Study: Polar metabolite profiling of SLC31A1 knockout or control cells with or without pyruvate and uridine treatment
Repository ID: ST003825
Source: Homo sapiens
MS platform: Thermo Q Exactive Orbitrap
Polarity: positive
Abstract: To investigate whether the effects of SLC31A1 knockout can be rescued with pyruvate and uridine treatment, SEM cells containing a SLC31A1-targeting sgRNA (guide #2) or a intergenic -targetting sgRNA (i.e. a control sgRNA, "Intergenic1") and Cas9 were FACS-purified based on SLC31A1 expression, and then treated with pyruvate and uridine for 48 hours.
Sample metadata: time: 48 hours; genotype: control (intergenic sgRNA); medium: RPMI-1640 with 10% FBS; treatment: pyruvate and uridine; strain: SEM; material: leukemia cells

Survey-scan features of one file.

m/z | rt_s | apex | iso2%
380.963 | 232 | 3.8e4 | -
172.116 | 232 | 3.5e4 | -
502.004 | 232 | 3.4e4 | -
446.110 | 232 | 3.3e4 | -
257.088 | 233 | 1.5e5 | -
158.100 | 233 | 3.7e4 | -
371.313 | 233 | 3.5e4 | -
186.149 | 233 | 2.6e4 | -
90.218 | 234 | 3.9e4 | -
335.005 | 234 | 3.9e4 | -
294.226 | 234 | 3.3e4 | -
136.112 | 234 | 3.2e4 | -
269.076 | 236 | 7.9e4 | -
146.045 | 236 | 7.1e4 | -
168.089 | 236 | 4.9e4 | -
237.087 | 236 | 4.1e4 | -
209.153 | 236 | 4.1e4 | -
774.592 | 236 | 3.4e4 | -
140.082 | 236 | 3.4e4 | -
203.062 | 236 | 3.3e4 | -
298.110 | 236 | 3.1e4 | -
214.118 | 236 | 2.9e4 | -
216.106 | 236 | 2.9e4 | -
164.055 | 237 | 7.0e4 | -
285.053 | 237 | 4.5e4 | -
769.548 | 237 | 3.9e4 | -
308.096 | 237 | 3.7e4 | -
110.060 | 237 | 3.0e4 | -
257.054 | 239 | 4.7e4 | -
136.039 | 239 | 3.1e4 | -
369.108 | 240 | 5.6e4 | -
153.091 | 240 | 3.0e4 | -
257.119 | 240 | 2.9e4 | -
148.060 | 242 | 2.7e5 | -
150.026 | 242 | 4.3e4 | -
144.175 | 242 | 4.1e4 | -
198.149 | 242 | 3.8e4 | -
188.128 | 242 | 3.8e4 | -
72.044 | 242 | 3.7e4 | -
365.089 | 242 | 3.7e4 | -
